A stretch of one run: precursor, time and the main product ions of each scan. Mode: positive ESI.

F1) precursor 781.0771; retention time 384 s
mass/charge, Intensity
184.0731, 50
576.5085, 17
597.4848, 50
598.4905, 67
721.4769, 44
722.4766, 100
758.5732, 46
759.5740, 21
760.5750, 26
761.5751, 14

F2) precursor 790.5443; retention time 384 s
mass/charge, Intensity
184.0738, 3
265.2521, 1
339.2903, 2
352.2838, 1
605.5506, 77
649.5192, 86
758.5710, 2
782.5712, 2
790.5463, 100

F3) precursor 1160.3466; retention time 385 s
mass/charge, Intensity
184.0727, 8
597.4845, 6
721.4765, 10
758.5666, 59
759.5748, 11
780.5508, 100
781.5522, 31
782.5663, 32
804.5527, 48
1160.3333, 67

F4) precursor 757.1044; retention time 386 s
mass/charge, Intensity
184.0715, 100
185.0754, 13
497.3282, 2
575.4996, 9
576.4987, 21
599.5145, 5
711.4280, 11
732.5421, 16

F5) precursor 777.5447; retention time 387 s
mass/charge, Intensity
184.0750, 3
478.3306, 8
502.3282, 13
575.4890, 2
605.5514, 7
649.4239, 4
664.2665, 2
737.4474, 3
758.5771, 4
777.5425, 100

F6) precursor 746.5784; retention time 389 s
mass/charge, Intensity
184.0734, 22
566.5502, 6
584.5590, 13
603.5200, 1
605.5305, 1
746.5699, 100

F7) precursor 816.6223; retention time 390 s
mass/charge, Intensity
184.0732, 15
631.5638, 7
675.5325, 7
758.5684, 100
808.5843, 3

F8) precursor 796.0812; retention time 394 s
mass/charge, Intensity
184.0723, 62
623.4988, 9
624.5141, 5
747.4895, 12
748.4922, 10
784.5849, 100
785.5865, 82
786.5912, 5
790.5750, 18
796.0734, 17

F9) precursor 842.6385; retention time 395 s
mass/charge, Intensity
184.0735, 12
657.5790, 2
759.5731, 1
784.5843, 100
842.6331, 20

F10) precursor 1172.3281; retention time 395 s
mass/charge, Intensity
753.5865, 15
758.5679, 8
780.5494, 62
784.5869, 31
785.5831, 16
786.5918, 8
806.5726, 40
807.5583, 11
808.5778, 8
1172.3346, 100

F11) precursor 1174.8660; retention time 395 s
mass/charge, Intensity
184.0725, 15
758.5723, 38
759.5699, 17
780.5477, 35
781.5518, 26
784.5852, 100
785.5845, 42
806.5621, 86
807.5685, 46
1174.8519, 100

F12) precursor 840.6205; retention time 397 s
mass/charge, Intensity
184.0724, 10
655.5629, 84
780.4880, 3
781.5153, 2
782.5657, 100

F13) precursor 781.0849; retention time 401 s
mass/charge, Intensity
184.0740, 100
597.4858, 59
721.4714, 42
731.6108, 66
753.5812, 95
754.5946, 46
758.5732, 69
759.5767, 44
760.5714, 42
781.0834, 33

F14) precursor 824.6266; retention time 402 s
mass/charge, Intensity
184.0732, 15
725.5359, 1
764.4809, 1
766.5732, 100
824.6219, 28

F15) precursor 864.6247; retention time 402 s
mass/charge, Intensity
184.0716, 10
462.3490, 2
679.5573, 7
766.6375, 6
766.6666, 14
782.5453, 2
801.4832, 3
804.4427, 3
806.5657, 100
864.6320, 24

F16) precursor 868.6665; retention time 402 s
mass/charge, Intensity
184.0718, 13
767.5790, 4
784.5882, 1
785.5909, 5
809.5734, 1
810.5981, 100

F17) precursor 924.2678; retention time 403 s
mass/charge, Intensity
281.0524, 5
341.0187, 8
355.0697, 23
371.1017, 22
429.0869, 20
445.1197, 14
503.1111, 3
519.1411, 3
889.2314, 12
924.2687, 100

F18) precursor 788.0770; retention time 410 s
mass/charge, Intensity
184.0732, 100
185.0767, 18
186.0770, 11
599.5003, 11
603.5250, 11
723.4991, 13
760.5853, 84
761.5801, 32
782.5634, 42
782.5878, 24

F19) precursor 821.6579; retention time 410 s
mass/charge, Intensity
184.0734, 44
185.0771, 5
186.0779, 2
734.5710, 100
761.5800, 2
762.5961, 12
763.5972, 37
783.5643, 2
784.5662, 2
794.6006, 2

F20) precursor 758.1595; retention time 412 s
mass/charge, Intensity
125.0005, 2
184.0734, 100
185.0763, 4

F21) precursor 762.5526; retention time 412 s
mass/charge, Intensity
86.0981, 2
125.0001, 6
184.0730, 100
185.0760, 56
186.0778, 28
385.2741, 3
760.1487, 8

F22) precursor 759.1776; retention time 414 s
mass/charge, Intensity
125.0001, 3
184.0735, 100
185.0762, 15
734.5652, 3
735.5724, 4
756.5487, 5
757.5649, 2

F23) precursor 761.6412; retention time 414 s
mass/charge, Intensity
86.0982, 4
125.0001, 10
184.0727, 100
184.9619, 3
185.0750, 42
496.3402, 3
497.3425, 4
578.5226, 2
759.1527, 13

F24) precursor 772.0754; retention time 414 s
mass/charge, Intensity
184.0736, 86
185.0765, 7
599.5018, 12
600.5002, 8
723.4990, 18
724.4926, 18
760.5846, 99
761.5889, 100
762.5886, 8
772.0726, 24

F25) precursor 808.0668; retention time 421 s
mass/charge, Intensity
146.9827, 2
184.0736, 52
185.0769, 6
603.5370, 4
625.5186, 17
749.5116, 24
786.6024, 63
787.6037, 100
788.6089, 47
789.6084, 2

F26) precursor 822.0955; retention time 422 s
mass/charge, Intensity
184.0718, 93
649.5181, 16
786.5804, 22
787.6149, 18
808.5818, 31
809.5991, 13
810.5987, 100
811.6035, 67
812.6012, 36
822.0939, 45

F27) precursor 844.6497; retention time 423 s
mass/charge, Intensity
184.0727, 13
659.5951, 3
786.6006, 100
844.6467, 29

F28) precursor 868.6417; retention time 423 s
mass/charge, Intensity
184.0732, 10
502.3356, 1
683.5928, 3
810.5971, 100
868.6461, 26

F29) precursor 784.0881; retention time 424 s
mass/charge, Intensity
184.0737, 100
185.0743, 7
758.5673, 5
760.5902, 6
762.5934, 4
763.5775, 4
765.6342, 4
782.5476, 4
782.5822, 5

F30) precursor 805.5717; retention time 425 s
mass/charge, Intensity
184.0742, 5
502.3321, 12
506.3604, 10
603.5323, 4
663.4380, 4
718.5715, 5
765.4878, 2
786.5966, 6
787.6051, 2
805.5728, 100

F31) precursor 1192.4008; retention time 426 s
mass/charge, Intensity
184.0723, 13
623.5071, 5
786.5968, 100
787.6033, 77
788.6069, 23
808.5860, 11
809.5887, 20
810.5965, 44
811.5975, 36
812.6085, 22

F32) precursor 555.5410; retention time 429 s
mass/charge, Intensity
264.2692, 13
265.2728, 27
266.2756, 20
267.2791, 8
283.2841, 3
284.2863, 3
519.5266, 7
535.5255, 8
537.5344, 100
555.5436, 25

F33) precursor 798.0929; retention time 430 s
mass/charge, Intensity
184.0731, 70
185.0774, 5
603.5384, 4
625.5188, 11
626.5145, 8
749.5083, 16
750.5153, 13
786.6000, 100
787.6024, 100
798.0873, 25

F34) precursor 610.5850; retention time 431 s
mass/charge, Intensity
59.0630, 15
313.2718, 3
314.2766, 6
315.2821, 3
336.2637, 6
337.2708, 5
534.5269, 5
575.4977, 21
593.5002, 10
610.5872, 100

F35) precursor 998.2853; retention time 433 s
mass/charge, Intensity
281.0498, 5
341.0218, 8
355.0714, 18
371.1011, 21
429.0898, 15
445.1185, 13
503.1033, 7
519.1370, 3
963.2457, 11
998.2886, 100

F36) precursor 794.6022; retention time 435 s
mass/charge, Intensity
184.0725, 16
653.5488, 35
794.5969, 100

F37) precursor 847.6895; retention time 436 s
mass/charge, Intensity
184.0723, 25
185.0766, 1
746.6010, 3
760.5806, 29
788.6046, 1
789.6021, 2
813.6063, 1
834.5991, 1
835.5898, 1
847.6768, 100

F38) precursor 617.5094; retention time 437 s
mass/charge, Intensity
261.2199, 2
335.2604, 2
339.2916, 2
499.1552, 2
525.4605, 2
558.1583, 3
599.5057, 10
599.5563, 1
600.4685, 1
617.5138, 100

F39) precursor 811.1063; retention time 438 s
mass/charge, Intensity
124.9992, 3
184.0732, 100
185.0763, 7
786.5975, 4
787.6047, 4
808.5837, 5
809.5902, 4
811.0965, 3

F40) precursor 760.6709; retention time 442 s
mass/charge, Intensity
86.0984, 1
125.0005, 3
184.0735, 100
185.0768, 29
742.6318, 10
758.1996, 4

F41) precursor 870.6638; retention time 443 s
mass/charge, Intensity
184.0736, 10
812.6168, 100
870.6552, 39

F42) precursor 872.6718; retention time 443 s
mass/charge, Intensity
184.0733, 41
185.0768, 3
219.1733, 6
220.1775, 4
785.6506, 30
812.6223, 3
813.6198, 12
813.6517, 2
814.6217, 100
855.6282, 3

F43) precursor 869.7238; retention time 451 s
mass/charge, Intensity
184.0734, 15
782.5620, 1
786.5929, 2
811.6662, 100
869.7158, 15

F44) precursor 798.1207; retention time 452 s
mass/charge, Intensity
184.0735, 100
748.5584, 11
762.6008, 24
784.5850, 44
785.5873, 18
785.6525, 32
788.6163, 93
789.6213, 69
790.6177, 34
798.1119, 36

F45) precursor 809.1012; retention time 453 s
mass/charge, Intensity
184.0729, 69
624.5705, 22
625.5209, 23
625.5667, 38
749.5452, 23
750.5814, 28
784.5807, 38
788.6205, 75
789.6163, 36
809.1027, 100

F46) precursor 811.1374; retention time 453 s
mass/charge, Intensity
184.0733, 100
605.5499, 2
606.5479, 2
627.5294, 9
628.5366, 6
751.5250, 11
752.5276, 9
774.5752, 3
788.6151, 11
793.6611, 4

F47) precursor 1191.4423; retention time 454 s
mass/charge, Intensity
783.6302, 14
784.5829, 50
785.6593, 18
788.6210, 17
807.6406, 26
808.6421, 13
810.5934, 100
811.6022, 27
811.6578, 18
833.6397, 25

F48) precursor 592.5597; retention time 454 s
mass/charge, Intensity
236.2356, 2
250.2510, 4
262.2540, 41
264.2707, 2
280.2628, 6
312.3260, 1
544.5447, 2
556.5477, 8
574.5538, 100
592.5656, 24

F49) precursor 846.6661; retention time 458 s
mass/charge, Intensity
184.0729, 12
661.6076, 1
788.6154, 100
846.6576, 31

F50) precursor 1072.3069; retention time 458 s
mass/charge, Intensity
281.0514, 4
341.0198, 4
355.0691, 14
371.1020, 13
429.0881, 9
445.1200, 8
503.1074, 5
519.1417, 3
1037.2733, 6
1072.3048, 100

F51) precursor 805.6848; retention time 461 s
mass/charge, Intensity
143.1542, 2
184.0738, 22
746.5976, 1
747.6104, 4
788.6176, 2
789.6245, 2
795.6343, 1
796.6388, 1
800.6725, 1
805.6770, 100

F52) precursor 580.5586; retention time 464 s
mass/charge, Intensity
236.2388, 22
238.2474, 5
250.2548, 14
264.2661, 21
544.5377, 7
545.5245, 6
562.5579, 100
563.4576, 10
563.5703, 7
580.5516, 60

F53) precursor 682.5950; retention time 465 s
mass/charge, Intensity
100.1136, 20
311.3011, 3
496.2677, 6
497.2834, 4
553.3347, 14
608.3969, 5
609.3978, 15
665.4631, 53
665.5677, 2
682.5963, 100

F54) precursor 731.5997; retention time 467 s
mass/charge, Intensity
184.0732, 32
308.3020, 6
339.2897, 100
340.2932, 100
392.2917, 46
393.2968, 46
462.2937, 7
463.3027, 7
590.5604, 56
713.5660, 8

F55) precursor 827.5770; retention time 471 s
mass/charge, Intensity
184.0731, 80
185.0765, 9
629.5997, 22
630.6284, 11
646.5914, 9
647.6131, 24
768.5374, 9
792.6560, 14
798.0988, 6
809.6667, 100

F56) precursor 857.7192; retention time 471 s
mass/charge, Intensity
184.0736, 18
385.2719, 3
386.2733, 4
473.3611, 3
716.6080, 2
754.5340, 2
774.5426, 2
799.6675, 100
813.6943, 3
857.7103, 17

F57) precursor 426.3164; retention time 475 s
mass/charge, Intensity
86.0989, 1
162.9466, 11
222.0166, 4
240.1512, 1
264.2685, 10
274.2534, 1
404.3176, 3
409.3773, 1
417.3097, 15
426.3196, 100

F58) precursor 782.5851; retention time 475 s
mass/charge, Intensity
184.0734, 11
337.2758, 3
362.2786, 1
391.3188, 1
393.3397, 1
446.3421, 2
577.5112, 1
641.5860, 11
723.4827, 1
782.5784, 100

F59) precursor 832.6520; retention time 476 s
mass/charge, Intensity
184.0741, 6
361.2748, 6
472.3565, 4
612.6096, 3
649.5165, 3
691.6059, 6
773.5089, 4
774.6417, 17
803.1231, 3
832.6562, 100

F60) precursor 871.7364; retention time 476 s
mass/charge, Intensity
184.0739, 15
812.5675, 1
813.6848, 100
871.7359, 15

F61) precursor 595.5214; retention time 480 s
mass/charge, Intensity
224.2387, 2
236.2385, 23
237.2410, 18
254.2470, 3
255.2545, 4
264.2702, 3
265.2727, 4
547.5720, 3
559.5647, 12
577.5758, 100

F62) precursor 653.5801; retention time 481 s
mass/charge, Intensity
59.0628, 48
355.2848, 73
356.2891, 100
379.2888, 28
380.2897, 32
436.3431, 15
463.3771, 12
464.3821, 24
492.4186, 28
576.5079, 59

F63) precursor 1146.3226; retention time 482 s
mass/charge, Intensity
281.0499, 5
355.0701, 14
371.1024, 11
429.0901, 12
445.1188, 12
503.1083, 5
835.6658, 22
836.6759, 8
1111.2881, 10
1146.3239, 100

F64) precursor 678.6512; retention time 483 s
mass/charge, Intensity
59.0635, 10
379.2829, 26
381.3006, 20
383.3150, 52
461.3606, 15
489.3947, 66
517.4276, 21
601.5209, 18
661.5391, 15
678.6501, 100

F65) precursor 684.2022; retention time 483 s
mass/charge, Intensity
207.0293, 5
221.0841, 4
266.9989, 2
281.0536, 4
324.9793, 3
341.0205, 20
355.0683, 11
429.0877, 25
521.1387, 4
684.1991, 100

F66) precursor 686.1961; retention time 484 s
mass/charge, Intensity
223.0852, 5
281.0470, 6
341.0284, 8
342.0310, 2
343.0113, 10
343.0190, 7
429.0919, 13
431.0764, 9
431.0978, 12
686.2006, 100

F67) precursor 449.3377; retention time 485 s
mass/charge, Intensity
59.0629, 86
418.8345, 1
419.3172, 10
449.3409, 100

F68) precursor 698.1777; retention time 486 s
mass/charge, Intensity
498.1357, 1
521.1309, 9
521.1570, 4
550.2017, 1
579.1505, 1
592.1451, 2
594.1675, 13
638.1594, 100
656.1746, 9
698.1736, 54

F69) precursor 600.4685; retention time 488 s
mass/charge, Intensity
133.0857, 5
299.2629, 4
313.2734, 15
327.2875, 11
415.2570, 19
439.3735, 3
565.5214, 29
583.4492, 6
583.5309, 3
600.4633, 100

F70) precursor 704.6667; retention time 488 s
mass/charge, Intensity
59.0631, 8
124.9956, 1
184.0722, 21
185.0789, 4
336.2178, 1
370.3524, 2
610.6152, 1
628.6065, 3
702.4103, 1
704.6635, 100

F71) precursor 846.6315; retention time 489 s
mass/charge, Intensity
184.0735, 6
661.6038, 2
663.5739, 4
759.5687, 2
787.5558, 14
788.6167, 26
788.6707, 9
811.6880, 2
843.9264, 2
846.6334, 100

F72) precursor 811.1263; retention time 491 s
mass/charge, Intensity
184.0725, 100
264.2689, 10
627.5915, 43
628.5930, 46
630.6218, 16
751.5242, 13
751.5781, 61
752.5860, 88
786.6011, 10
808.6438, 11

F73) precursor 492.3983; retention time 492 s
mass/charge, Intensity
100.1120, 10
101.1093, 16
102.1295, 96
251.0518, 10
307.1174, 26
363.1711, 76
419.2359, 28
475.2960, 100
492.3925, 41
492.4043, 22

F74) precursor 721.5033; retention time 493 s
mass/charge, Intensity
59.0655, 4
88.1105, 3
184.0725, 10
370.3659, 2
579.5237, 5
580.5396, 31
606.5610, 12
616.1798, 14
616.5952, 6
721.5074, 100

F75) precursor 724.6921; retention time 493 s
mass/charge, Intensity
59.0628, 9
59.0807, 1
114.0899, 2
361.2834, 3
364.2699, 6
609.5842, 1
657.6176, 5
666.6427, 9
724.6967, 100

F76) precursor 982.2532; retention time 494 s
mass/charge, Intensity
266.9959, 3
281.0499, 6
341.0198, 4
355.0684, 13
371.0992, 18
429.0890, 10
445.1187, 11
519.1411, 4
823.6654, 6
982.2582, 100

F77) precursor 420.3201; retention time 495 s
mass/charge, Intensity
162.9459, 11
264.2646, 6
294.9928, 9
313.0034, 10
325.0422, 20
367.3235, 8
403.1480, 10
403.2283, 6
411.3189, 26
420.3177, 100

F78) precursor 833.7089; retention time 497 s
mass/charge, Intensity
184.0727, 17
385.2742, 3
386.2744, 3
448.3541, 2
650.5827, 3
692.6024, 3
774.5537, 2
774.5878, 2
798.6747, 3
833.7003, 100

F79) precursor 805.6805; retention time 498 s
mass/charge, Intensity
184.0728, 11
185.0770, 4
186.0765, 3
508.4078, 3
622.4980, 3
750.5663, 2
787.6031, 3
787.6602, 6
801.6840, 9
805.6890, 100

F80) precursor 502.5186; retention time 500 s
mass/charge, Intensity
88.1102, 4
89.0627, 7
107.0700, 21
289.2756, 15
303.2943, 21
361.2737, 6
420.3275, 3
432.3780, 6
485.4963, 10
502.5192, 100

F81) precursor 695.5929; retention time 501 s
mass/charge, Intensity
59.0635, 12
579.5247, 1
580.5366, 46
635.4893, 1
654.3256, 1
693.3054, 1
695.5853, 100

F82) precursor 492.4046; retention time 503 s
mass/charge, Intensity
101.1090, 7
102.1277, 100
251.0465, 8
307.1133, 12
363.1736, 31
391.2740, 4
419.2257, 39
475.2963, 31
475.4429, 3
492.4028, 72

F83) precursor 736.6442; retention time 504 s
mass/charge, Intensity
74.0984, 14
88.1133, 16
89.1191, 3
100.1136, 2
369.3513, 4
431.2777, 3
631.6223, 17
649.6257, 6
701.5754, 8
736.6364, 100

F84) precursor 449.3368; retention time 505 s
mass/charge, Intensity
58.0696, 1
59.0637, 64
59.0844, 3
162.9550, 2
265.1680, 3
324.2001, 3
366.2115, 4
419.8100, 4
428.8157, 11
449.3395, 100

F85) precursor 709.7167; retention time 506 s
mass/charge, Intensity
59.0632, 1
88.1132, 23
264.2705, 5
586.6021, 1
604.6031, 21
622.6104, 9
630.6178, 1
632.6283, 4
650.6336, 2
709.7145, 100

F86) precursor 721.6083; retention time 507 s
mass/charge, Intensity
59.0635, 9
264.2686, 26
282.2790, 5
580.5365, 5
586.5936, 8
604.6013, 100
622.6155, 28
630.6172, 21
648.6322, 7
721.6051, 85

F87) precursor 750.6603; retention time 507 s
mass/charge, Intensity
88.1131, 27
102.1290, 8
103.0880, 5
264.2699, 7
519.4355, 4
630.6191, 29
631.6218, 9
633.6292, 13
648.6323, 8
750.6571, 100

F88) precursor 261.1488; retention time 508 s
mass/charge, Intensity
98.9739, 100
99.9782, 30
140.0009, 27
141.0103, 23
158.9984, 46
159.0322, 14
160.0365, 19
201.0229, 29
226.1517, 14
244.1147, 25

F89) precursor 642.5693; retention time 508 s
mass/charge, Intensity
313.2733, 22
340.2906, 9
341.2986, 13
342.3078, 10
343.3119, 8
369.3365, 25
383.3148, 9
481.4229, 6
607.5590, 100
625.5742, 6

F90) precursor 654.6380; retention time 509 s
mass/charge, Intensity
355.2795, 12
381.3048, 6
383.3060, 5
409.3289, 5
437.3690, 8
465.3927, 5
549.4834, 5
636.6266, 18
637.2844, 5
654.6353, 100

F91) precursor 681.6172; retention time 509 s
mass/charge, Intensity
59.0627, 73
382.3025, 26
383.3164, 49
384.3214, 54
440.3794, 30
464.3789, 51
520.4474, 34
576.5027, 34
604.6021, 41
664.4532, 100

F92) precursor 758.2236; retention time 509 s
mass/charge, Intensity
147.0644, 2
184.0731, 3
221.0833, 4
281.0504, 17
341.0168, 8
355.0683, 5
415.0369, 5
429.0891, 9
503.1067, 14
758.2209, 100

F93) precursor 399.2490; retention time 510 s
mass/charge, Intensity
59.0716, 7
88.1131, 38
173.0963, 54
199.0738, 99
256.9702, 7
299.1626, 100
299.1700, 31
338.9752, 25
381.3174, 82
382.3231, 18

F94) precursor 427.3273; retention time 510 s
mass/charge, Intensity
136.9299, 2
162.9469, 12
184.0748, 1
222.0224, 3
264.2657, 7
286.6906, 1
308.2148, 2
418.3187, 13
418.3319, 7
427.3270, 100

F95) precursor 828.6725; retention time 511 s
mass/charge, Intensity
184.0732, 100
185.0765, 18
687.6313, 26
770.6008, 10
799.1630, 9
810.6976, 23
815.6970, 10
816.7133, 18
817.7158, 20
818.7143, 11

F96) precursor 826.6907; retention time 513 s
mass/charge, Intensity
184.0724, 27
264.2677, 3
628.6374, 2
646.6466, 7
654.6141, 11
767.6056, 2
778.6047, 23
808.7023, 18
815.6991, 100
816.7020, 8

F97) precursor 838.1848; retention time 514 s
mass/charge, Intensity
654.6133, 68
655.6176, 46
778.6069, 100
779.6105, 91
838.1810, 37

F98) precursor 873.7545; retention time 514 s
mass/charge, Intensity
184.0723, 16
786.6003, 3
815.6995, 100
873.7451, 24

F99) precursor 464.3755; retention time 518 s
mass/charge, Intensity
74.0989, 100
88.1127, 5
165.0427, 5
171.1365, 10
196.0372, 7
404.8018, 5
413.8179, 3
429.3973, 8
447.3414, 6
464.3783, 60

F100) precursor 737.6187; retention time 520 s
mass/charge, Intensity
59.0624, 6
102.1283, 6
579.5343, 10
619.6149, 6
620.6204, 27
636.6185, 6
638.6284, 7
638.6475, 6
702.5911, 7
737.6163, 100

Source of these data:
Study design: Postmortem serum from infants who died of Sudden Infant Death Syndrome was compared with control infants by lipidomics. Pooled plasma, experiment pool and lipid standard runs serve as quality and reference samples.
Sample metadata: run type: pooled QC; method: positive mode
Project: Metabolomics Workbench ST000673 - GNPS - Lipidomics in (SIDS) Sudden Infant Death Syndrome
